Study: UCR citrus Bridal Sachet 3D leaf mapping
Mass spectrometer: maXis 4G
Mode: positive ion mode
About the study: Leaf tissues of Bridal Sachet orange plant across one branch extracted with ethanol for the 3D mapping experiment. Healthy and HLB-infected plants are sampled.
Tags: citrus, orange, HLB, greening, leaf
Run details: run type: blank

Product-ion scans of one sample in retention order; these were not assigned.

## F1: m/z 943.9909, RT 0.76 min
peakList = [(943.9821, 999), (595.2731, 170), (407.9086, 118), (735.2759, 109), (732.4547, 104), (115.0333, 90), (843.6653, 80), (896.5153, 80), (643.0067, 71), (658.8748, 71), (711.1152, 66), (778.3585, 62), (730.7864, 57), (488.6681, 52)]

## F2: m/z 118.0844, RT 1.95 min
peakList = [(118.0847, 999), (107.0196, 139)]

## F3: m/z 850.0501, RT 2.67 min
peakList = [(807.9902, 999), (809.0094, 134), (543.9660, 130), (274.9745, 120), (245.9405, 117), (675.9612, 114), (722.9482, 107), (730.8224, 104), (176.9738, 97), (587.3248, 97), (850.0495, 97), (411.9322, 94), (676.9782, 94), (716.3639, 90), (674.9079, 87), (254.9605, 84), (319.9275, 80), (737.6669, 80), (388.9828, 77), (545.9803, 70), (595.7393, 67), (665.2879, 67), (695.9956, 67), (808.4933, 67), (637.7766, 63), (246.9147, 60), (466.7930, 60), (609.8728, 57), (247.9361, 53), (614.8434, 53), (813.8489, 53), (714.9241, 50), (728.6128, 47), (554.7396, 40)]

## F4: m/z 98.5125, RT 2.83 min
peakList = [(98.5122, 999), (96.0124, 195), (86.9994, 133)]

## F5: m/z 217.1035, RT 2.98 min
peakList = [(217.1047, 999), (176.0146, 171), (209.0160, 122), (149.0069, 114), (165.9948, 102), (194.9404, 97), (201.9960, 97), (196.9869, 69), (126.0339, 61), (199.9159, 53)]

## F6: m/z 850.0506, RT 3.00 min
peakList = [(807.9952, 999), (808.9955, 308), (245.9365, 191), (649.7753, 183), (549.9411, 171), (472.9494, 150), (161.0224, 129), (494.7485, 129), (808.2626, 125), (315.9283, 108), (341.0720, 108), (730.3617, 104), (120.9899, 100), (769.9215, 100), (609.7607, 87), (805.5542, 87), (767.9689, 83), (446.1213, 79), (439.9928, 75), (725.8169, 75), (847.2557, 75), (244.9966, 71), (454.7835, 71), (722.7374, 62), (808.1351, 62), (765.9664, 58), (577.9080, 54), (643.8567, 54), (806.4960, 54), (748.8964, 50), (360.8520, 46)]

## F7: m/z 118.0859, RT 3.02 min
peakList = [(118.0854, 999), (107.0269, 118)]

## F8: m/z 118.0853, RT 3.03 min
peakList = [(118.0859, 999), (107.0161, 117), (106.5017, 98)]

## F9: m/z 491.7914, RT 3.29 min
peakList = [(144.0771, 999), (166.0914, 780), (483.2783, 733), (480.8006, 714), (177.1103, 666), (481.3023, 542), (232.1287, 438), (124.0820, 400), (478.4392, 390), (133.0829, 371), (463.2207, 371), (197.1035, 361), (472.2930, 361), (484.2774, 361), (491.7904, 361), (188.0921, 342), (246.9819, 314), (252.0808, 295), (310.2133, 295), (131.0690, 285), (251.0836, 285), (399.9734, 285), (489.3149, 285), (199.1178, 266), (374.7629, 266), (419.9009, 266), (440.4641, 266), (480.9271, 266), (129.0508, 257), (393.9964, 257), (397.2572, 257), (321.1509, 247), (468.4865, 247), (471.2032, 247), (396.8735, 238), (400.9156, 238)]

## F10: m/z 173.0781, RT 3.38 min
peakList = [(173.0760, 999), (148.9760, 223), (171.0005, 166), (158.0739, 156), (167.9156, 137), (154.9550, 133), (88.9448, 128), (132.0019, 123), (162.0130, 118), (156.0941, 114), (167.9509, 109), (120.9796, 104), (163.9367, 104), (121.0639, 99), (169.9770, 95), (149.9747, 90), (150.0141, 85)]

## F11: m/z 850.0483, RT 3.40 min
peakList = [(807.9937, 999), (808.9988, 203), (850.0550, 167), (806.5586, 97), (824.8433, 89), (764.8265, 86), (683.7161, 83), (394.9325, 81), (739.7246, 78), (543.9618, 75), (606.2645, 75), (206.8921, 72), (848.4394, 72), (171.1100, 67), (616.8298, 64), (457.9367, 61), (244.9211, 58), (318.9105, 58), (319.9253, 58), (570.8686, 58), (574.0361, 58), (804.3340, 58), (587.3451, 56), (721.4686, 53), (809.9930, 53), (617.7316, 50), (676.9790, 50), (800.0198, 50), (245.9323, 47), (474.8206, 47), (733.9494, 47), (187.9381, 45), (299.9196, 45), (459.9446, 45), (711.8825, 45), (414.4904, 42)]

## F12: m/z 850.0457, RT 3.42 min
peakList = [(808.0002, 999), (644.7603, 202), (675.9721, 148), (328.9074, 135), (248.9076, 126), (680.7275, 126), (239.8260, 105), (267.0182, 105), (288.9080, 97), (244.9180, 93), (320.9158, 89), (245.9364, 84), (810.0649, 84), (337.9475, 80), (449.9604, 80), (724.7541, 80), (140.0693, 76), (329.9730, 76), (394.9477, 76), (416.8836, 76), (477.7750, 76), (236.9560, 72), (237.9657, 72), (415.0011, 72), (564.9725, 72), (655.9743, 72), (695.3528, 72), (695.9252, 72), (742.1815, 72), (765.9438, 72), (811.3938, 72), (566.8109, 67), (805.3252, 67), (808.9398, 67), (173.9906, 63), (742.7681, 63)]

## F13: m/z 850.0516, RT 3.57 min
peakList = [(808.0050, 999), (850.0535, 197), (809.0004, 191), (675.9700, 140), (247.9348, 125), (431.9472, 110), (817.4225, 110), (339.9398, 104), (568.1478, 98), (563.9627, 95), (694.8630, 89), (151.9442, 86), (650.6697, 86), (509.7709, 81), (590.8717, 81), (619.9581, 81), (699.2003, 81), (808.4935, 81), (390.9807, 78), (92.0286, 75), (217.0806, 75), (579.1801, 69), (754.9219, 69), (768.9538, 66), (481.0187, 63), (554.7520, 63), (685.7403, 63), (320.0403, 60), (708.9930, 60), (245.9328, 57), (480.0959, 57), (585.8400, 57), (254.9731, 54), (319.1596, 54), (369.1718, 54), (641.8807, 51)]

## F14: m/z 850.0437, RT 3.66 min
peakList = [(808.0015, 999), (809.0042, 270), (245.9383, 234), (789.3733, 129), (543.9805, 121), (702.9271, 117), (247.9267, 109), (388.9741, 109), (576.7829, 109), (760.7074, 109), (845.5290, 109), (402.2056, 101), (625.7560, 97), (649.0907, 97), (540.9222, 93), (592.6968, 93), (675.9982, 93), (680.3483, 93), (605.7952, 89), (641.8348, 89), (724.7155, 89), (318.9400, 85), (435.0294, 85), (384.1505, 81), (411.9361, 81), (415.7908, 81), (706.4818, 81), (765.5807, 81), (288.9318, 77), (299.9189, 77), (810.0151, 77), (244.9200, 72), (499.0329, 72), (620.1361, 72), (642.2526, 72), (702.8318, 72)]

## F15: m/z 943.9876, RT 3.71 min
peakList = [(943.9894, 999), (808.2407, 145), (894.3800, 145), (311.1813, 136), (788.9637, 127), (819.2548, 127), (698.1858, 118), (688.8509, 109), (698.5147, 109), (785.2580, 109), (234.8305, 104), (852.3437, 104), (132.9878, 100), (436.8896, 100), (444.1656, 100), (570.2689, 100), (668.8824, 100), (835.0288, 100), (579.8766, 91), (921.9962, 91), (659.8339, 86), (704.7752, 86), (301.1262, 82), (430.0566, 82), (827.3151, 82), (901.9867, 82), (458.8640, 77), (781.8429, 77), (843.5680, 77), (769.7418, 73), (797.8506, 73), (816.3998, 73), (848.6989, 73), (854.8257, 73), (565.0895, 68), (694.1470, 68)]

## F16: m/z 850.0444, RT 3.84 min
peakList = [(808.0013, 999), (850.0424, 357), (809.0038, 353), (543.9456, 199), (248.9022, 130), (348.8702, 130), (295.1526, 126), (390.0018, 122), (807.9214, 122), (728.6981, 118), (173.9944, 114), (676.0045, 114), (387.1866, 110), (151.0036, 97), (315.9432, 89), (464.8924, 89), (715.8017, 89), (767.7959, 89), (800.9415, 89), (212.9833, 85), (431.9490, 85), (440.9917, 85), (732.4225, 85), (247.9461, 81), (609.0409, 81), (677.4065, 81), (726.2413, 81), (727.7282, 81), (218.9670, 77), (451.9418, 77), (479.0339, 77), (598.0139, 77), (640.7996, 77), (718.8196, 77), (436.9602, 73), (673.8221, 73)]

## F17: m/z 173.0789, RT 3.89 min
peakList = [(173.0807, 999), (81.0689, 118), (148.9779, 112), (161.0772, 93), (118.9417, 87), (150.0132, 84), (119.0757, 81), (155.9712, 75), (115.0837, 68), (132.0047, 68), (125.0011, 65), (160.0942, 62), (149.0176, 59), (150.9716, 59), (123.9471, 56), (149.9389, 56), (157.1198, 53), (79.0156, 47), (148.1884, 37)]

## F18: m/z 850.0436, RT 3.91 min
peakList = [(808.0051, 999), (808.9996, 278), (266.9212, 139), (543.9738, 101), (247.9340, 98), (339.9366, 98), (175.9847, 89), (335.9386, 89), (249.9284, 85), (225.9311, 79), (236.9544, 79), (323.9258, 79), (453.8773, 79), (805.2817, 79), (850.0521, 79), (212.9193, 73), (419.3706, 70), (583.9650, 70), (235.9735, 66), (780.1131, 66), (809.9724, 66), (195.0912, 63), (220.9620, 63), (243.9422, 63), (268.9271, 63), (448.1159, 63), (685.8491, 63), (808.1272, 63), (813.2836, 63), (317.9339, 60), (453.9182, 60), (360.8714, 57), (245.9324, 54), (438.8113, 54), (612.6359, 54), (711.2541, 54)]

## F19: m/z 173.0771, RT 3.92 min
peakList = [(173.0776, 999), (150.0124, 354), (148.9597, 186), (170.0759, 158), (125.0363, 148), (154.0981, 134), (158.1256, 110), (113.0953, 91)]

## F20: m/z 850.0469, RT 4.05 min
peakList = [(807.9980, 999), (850.0383, 159), (808.9993, 153), (675.9713, 126), (796.5967, 110), (742.9956, 104), (644.3533, 90), (429.8971, 88), (246.9177, 82), (175.0920, 79), (254.9580, 79), (799.6633, 79), (548.9040, 77), (845.9836, 77), (299.9358, 74), (122.9874, 71), (450.7286, 71), (460.9831, 71), (564.9684, 71), (776.7358, 71), (180.9754, 68), (799.0652, 68), (676.9839, 66), (473.9628, 63), (543.9460, 63), (657.8694, 63), (665.0209, 63), (709.9986, 63), (421.2560, 60), (470.0426, 60), (589.8486, 60), (695.9792, 60), (545.0538, 55), (709.2654, 55), (790.9578, 55), (319.9316, 52)]

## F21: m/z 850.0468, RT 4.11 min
peakList = [(807.9940, 999), (850.0448, 348), (245.9312, 123), (846.0939, 112), (675.9974, 109), (666.1903, 102), (459.8973, 95), (635.9790, 92), (655.9710, 92), (663.8318, 92), (809.0083, 92), (678.7620, 89), (766.8472, 89), (808.9687, 89), (191.0424, 78), (427.8932, 78), (199.1000, 75), (439.9716, 75), (500.9860, 75), (754.7854, 75), (805.9842, 75), (203.0391, 72), (299.9223, 72), (436.9442, 72), (234.9538, 68), (317.9401, 68), (628.3603, 68), (695.9796, 68), (357.9594, 65), (392.8974, 65), (711.0148, 65), (340.9255, 61), (469.8231, 61), (543.9645, 61), (716.7606, 61), (282.9818, 58)]

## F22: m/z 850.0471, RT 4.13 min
peakList = [(807.9981, 999), (809.0131, 227), (850.0519, 173), (808.0898, 119), (127.0357, 110), (672.2158, 107), (665.8046, 98), (450.9204, 95), (140.0686, 89), (670.1102, 89), (683.7528, 86), (807.8322, 83), (328.8665, 78), (721.0071, 78), (807.9308, 78), (609.3344, 75), (237.1183, 72), (261.0001, 72), (563.9665, 69), (622.8980, 69), (134.9865, 66), (230.9203, 66), (693.9772, 66), (319.9355, 63), (332.9742, 60), (509.9751, 60), (587.1917, 60), (598.8234, 60), (663.8055, 60), (677.0076, 60), (708.9471, 60), (185.9508, 57), (187.1073, 57), (474.1693, 57), (609.0415, 57), (232.9540, 54)]

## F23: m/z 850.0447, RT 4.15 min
peakList = [(807.9997, 999), (809.0100, 231), (850.0344, 179), (675.9771, 130), (451.9741, 122), (233.9525, 114), (297.9408, 114), (247.9325, 110), (531.7803, 106), (554.7308, 102), (572.7382, 93), (245.9406, 89), (655.9538, 89), (266.9256, 85), (403.9613, 85), (314.8845, 81), (686.9339, 81), (740.7960, 81), (775.0606, 81), (779.8517, 81), (805.1794, 81), (227.1149, 77), (343.0290, 77), (708.8268, 77), (205.0098, 73), (228.9701, 73), (284.9155, 69), (613.8262, 69), (618.8430, 65), (665.9533, 65), (701.9985, 65), (349.9784, 61), (667.8637, 61), (783.7067, 61), (807.8585, 61), (391.9317, 57)]

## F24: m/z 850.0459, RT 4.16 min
peakList = [(808.0052, 999), (850.0496, 273), (809.0012, 110), (485.7265, 61), (596.2796, 61), (418.8118, 55), (680.6843, 53), (672.2349, 49), (207.9667, 47), (448.8963, 47), (689.0218, 47), (706.7520, 47), (185.9451, 45), (241.9375, 45), (519.8447, 45), (612.8173, 45), (659.0265, 45), (693.9846, 45), (359.9457, 43), (500.9990, 43), (150.0502, 41), (208.9261, 41), (449.9987, 41), (474.7839, 41), (694.4823, 41), (299.9459, 39), (509.3997, 39), (245.9097, 37), (498.7884, 37), (517.7274, 37), (651.1147, 37), (721.7726, 37), (809.8316, 37), (299.9192, 35), (449.9627, 35), (788.8497, 35)]

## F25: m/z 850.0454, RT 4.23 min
peakList = [(807.9977, 999), (850.0448, 321), (808.9937, 315), (245.9440, 140), (211.9576, 119), (748.9294, 98), (583.3442, 92), (307.9756, 89), (665.2288, 89), (550.4622, 86), (185.9094, 82), (269.9329, 82), (349.0491, 82), (361.9459, 73), (680.7727, 73), (243.9354, 70), (409.9475, 70), (552.8447, 70), (249.8993, 67), (342.9214, 67), (385.9579, 64), (394.9273, 61), (426.0047, 61), (391.9198, 58), (648.0284, 58), (654.8290, 58), (675.9653, 58), (757.3476, 58), (766.9330, 58), (322.9693, 55), (409.9025, 55), (451.8475, 55), (464.8504, 55), (791.0001, 55), (546.9077, 52), (731.9055, 52)]

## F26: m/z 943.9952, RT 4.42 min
peakList = [(943.9988, 999), (682.0265, 177), (773.8138, 177), (184.9821, 166), (656.7969, 161), (776.3747, 131), (621.8024, 126), (765.4544, 126), (823.7930, 126), (768.6733, 121), (582.8092, 116), (632.0965, 116), (680.1044, 116), (126.0271, 111), (413.4940, 111), (746.0829, 111), (920.8160, 111), (107.9645, 106), (756.9990, 106), (940.0397, 106), (723.2074, 101), (736.2708, 101), (742.4502, 101), (376.9048, 96), (753.8961, 96), (673.7587, 91), (716.3676, 91), (745.7557, 91), (799.8382, 91), (812.9440, 91), (846.8253, 91), (597.6547, 86), (739.7489, 86), (758.6623, 86), (803.1359, 86), (527.9128, 81)]

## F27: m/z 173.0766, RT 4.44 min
peakList = [(173.0767, 999), (151.0473, 175), (167.0291, 120), (147.0282, 113), (130.9085, 105), (137.0934, 86), (149.9810, 82), (131.0026, 78), (169.0085, 78), (169.0657, 66), (149.0099, 54), (150.0071, 54), (169.2123, 43)]

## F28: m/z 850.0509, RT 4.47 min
peakList = [(808.0002, 999), (808.9923, 234), (850.0443, 156), (507.7500, 84), (247.9369, 77), (209.9538, 70), (618.3244, 70), (675.9910, 67), (722.9115, 65), (763.5469, 65), (270.9628, 63), (424.8875, 63), (289.9392, 60), (298.0002, 60), (464.8527, 60), (693.9842, 60), (319.9273, 58), (704.6704, 58), (846.5545, 58), (430.7626, 53), (787.7937, 53), (456.8291, 48), (524.9469, 46), (810.0287, 46), (340.9181, 43), (370.8782, 41), (628.9691, 41), (553.9506, 39), (699.8322, 39), (183.9561, 36), (245.9291, 36), (563.9720, 36), (642.8638, 36), (431.9457, 34), (675.9496, 34), (736.7279, 31)]

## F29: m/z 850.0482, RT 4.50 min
peakList = [(807.9980, 999), (809.0024, 155), (675.9809, 133), (850.0485, 108), (193.9929, 94), (563.9531, 94), (245.9310, 83), (317.9272, 80), (847.9249, 80), (245.9493, 78), (666.0507, 78), (419.4379, 75), (453.7998, 75), (806.6082, 72), (349.9140, 69), (770.4751, 69), (180.9653, 67), (316.9168, 67), (731.8495, 67), (809.0612, 67), (562.0503, 64), (605.2719, 64), (765.9780, 64), (482.9668, 61), (427.8299, 58), (567.9948, 58), (623.3546, 58), (173.0569, 55), (411.9444, 55), (426.8456, 55), (247.9338, 53), (491.0107, 53), (526.8304, 53), (344.8286, 50), (344.9419, 50), (451.9444, 50)]

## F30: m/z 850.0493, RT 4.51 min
peakList = [(807.9998, 999), (850.0530, 261), (808.9891, 225), (675.9658, 214), (175.9934, 182), (246.9188, 145), (359.9579, 138), (241.0020, 131), (431.9481, 120), (337.9452, 113), (460.9991, 102), (280.1529, 98), (556.8386, 98), (813.0967, 91), (213.0670, 87), (411.9225, 87), (499.2672, 87), (671.7146, 87), (516.9538, 84), (730.9162, 84), (172.0704, 80), (185.0428, 80), (245.9347, 80), (299.9266, 80), (563.8750, 76), (563.9684, 76), (575.8418, 76), (607.8098, 73), (796.2130, 73), (656.9012, 69), (677.9984, 69), (688.9448, 69), (708.3848, 69), (801.7916, 69), (345.9167, 65), (348.9726, 65)]

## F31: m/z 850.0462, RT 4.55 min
peakList = [(808.0001, 999), (850.0568, 314), (246.9126, 257), (645.3304, 175), (149.9708, 144), (185.0376, 131), (288.0045, 131), (715.2720, 131), (846.5143, 131), (337.0703, 126), (255.9629, 122), (339.0599, 122), (451.9584, 122), (603.7865, 122), (537.7746, 113), (615.8702, 113), (667.1392, 113), (232.9218, 109), (583.9269, 109), (808.9891, 105), (440.9212, 100), (625.7872, 100), (293.9034, 96), (460.8180, 96), (531.8772, 96), (378.9660, 92), (572.9232, 92), (576.8270, 92), (293.1533, 87), (573.9365, 87), (245.9435, 83), (348.9721, 83), (810.0114, 83), (358.9260, 79), (675.9716, 79), (807.8059, 79)]

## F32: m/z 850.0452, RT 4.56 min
peakList = [(807.9994, 999), (431.9455, 159), (808.9955, 149), (354.0400, 106), (390.9742, 93), (543.9684, 93), (678.9706, 93), (808.0789, 86), (417.8912, 83), (288.9462, 79), (655.9584, 79), (661.8154, 76), (758.8953, 73), (264.9331, 69), (396.9839, 69), (635.9690, 69), (214.8893, 66), (620.8656, 66), (702.8393, 66), (850.0376, 66), (129.0545, 63), (267.8746, 63), (319.9300, 63), (588.8981, 63), (618.7910, 63), (415.8264, 60), (588.8625, 60), (311.0440, 56), (504.2220, 56), (695.9767, 56), (810.0242, 56), (487.7881, 53), (563.9672, 53), (624.6347, 53), (675.9812, 53), (248.9039, 50)]

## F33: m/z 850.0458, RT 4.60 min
peakList = [(807.9969, 999), (850.0352, 303), (675.9848, 222), (808.9922, 190), (319.9391, 138), (115.0353, 125), (835.9473, 121), (167.9566, 117), (352.9768, 113), (623.7307, 105), (319.9185, 101), (625.9132, 101), (693.3967, 101), (343.1381, 97), (440.8721, 97), (678.7279, 93), (808.1546, 93), (328.9214, 89), (543.9527, 89), (713.7891, 89), (619.9889, 85), (751.7377, 85), (343.8372, 81), (339.0247, 77), (346.9845, 77), (476.9307, 77), (582.9978, 77), (247.9296, 73), (331.9186, 73), (669.0204, 73), (812.8168, 73), (207.1334, 69), (499.8965, 69), (453.9053, 65), (554.8332, 65), (590.7562, 65)]

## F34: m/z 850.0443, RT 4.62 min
peakList = [(807.9951, 999), (809.0073, 282), (850.0491, 210), (809.7680, 92), (227.0061, 89), (245.9431, 89), (817.0400, 82), (694.0099, 77), (183.9451, 74), (235.9710, 72), (612.1163, 69), (362.9239, 67), (350.9405, 64), (472.9672, 64), (560.3696, 64), (182.9681, 62), (644.3410, 62), (506.9789, 57), (359.9406, 54), (715.8699, 54), (765.9402, 54), (245.9135, 52), (483.8932, 49), (562.7748, 49), (391.9933, 47), (503.0995, 47), (628.6991, 47), (635.9712, 47), (646.3194, 47), (668.1067, 47), (184.9872, 45), (559.9047, 45), (731.7109, 45), (846.5334, 45), (294.9851, 42), (314.8640, 42)]

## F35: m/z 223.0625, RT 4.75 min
peakList = [(223.0635, 999), (209.0035, 121), (179.9716, 70), (123.1212, 65), (195.0553, 65), (177.0139, 63), (159.9634, 53), (190.9751, 51), (198.9891, 51), (171.0100, 48), (198.9630, 48), (215.0202, 48), (179.0986, 46), (182.9435, 46), (211.0019, 46), (133.0119, 44), (182.0111, 39)]

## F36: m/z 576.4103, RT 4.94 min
peakList = [(576.4114, 999), (559.3905, 375), (133.0898, 220), (559.3597, 220), (288.9050, 205), (177.1172, 195), (561.4113, 195), (165.0917, 190), (560.3835, 185), (345.9216, 165), (167.0205, 160), (233.0466, 160), (520.9761, 160), (526.5097, 160), (275.0294, 155), (294.0403, 155), (559.3036, 150), (160.0345, 145), (407.0540, 145), (456.4814, 145), (486.0573, 145), (228.9612, 140), (239.1481, 140), (531.8466, 140), (547.5222, 140), (89.0582, 130), (133.0681, 130), (277.2183, 130), (356.9370, 130), (348.8988, 125), (398.9775, 120), (413.7484, 120), (473.4062, 120), (447.2522, 115), (536.0148, 115), (558.0388, 115)]

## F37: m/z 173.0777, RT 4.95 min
peakList = [(173.0769, 999), (150.0358, 161), (150.0156, 148), (138.9931, 135), (115.0410, 100), (130.9322, 96), (132.0003, 83), (149.9326, 70), (125.9828, 57)]

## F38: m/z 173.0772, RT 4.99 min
peakList = [(173.0772, 999), (122.0219, 122), (156.9821, 96), (153.0633, 80), (119.0863, 77), (167.0113, 70), (150.0221, 67), (159.9750, 64)]

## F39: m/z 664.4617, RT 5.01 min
peakList = [(664.4603, 999), (133.0860, 266), (647.4276, 189), (233.1948, 121), (235.2039, 117), (637.3577, 113), (572.0693, 89), (262.9762, 85), (277.2135, 81), (394.3751, 81), (242.9204, 77), (462.3676, 77), (572.9667, 77), (254.1379, 72), (366.8851, 72), (518.8317, 72), (453.0401, 68), (456.7862, 68), (532.7304, 68), (648.4283, 68), (372.7569, 64), (374.0834, 64), (468.8646, 60), (311.1153, 56), (347.0646, 56), (371.9217, 56), (443.1331, 56), (376.9074, 52), (553.3120, 52), (526.8433, 48), (571.7882, 48), (592.8340, 44), (593.0787, 44)]

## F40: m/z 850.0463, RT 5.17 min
peakList = [(807.9995, 999), (850.0503, 300), (808.9905, 272), (846.5226, 200), (408.2401, 134), (245.9388, 124), (675.9966, 110), (133.9936, 103), (593.5585, 100), (711.2424, 100), (761.8846, 100), (640.9162, 96), (677.5257, 93), (266.9242, 90), (379.3996, 90), (249.1046, 86), (582.9999, 86), (628.9528, 86), (406.8914, 83), (340.9422, 79), (533.9531, 79), (654.3746, 79), (187.1431, 76), (516.8525, 76), (687.9146, 76), (804.9584, 76), (655.5528, 72), (809.0568, 72), (236.9294, 69), (317.9320, 69), (734.2928, 69), (759.0925, 69), (842.9384, 69), (482.8322, 65), (543.9608, 65), (638.8434, 65)]
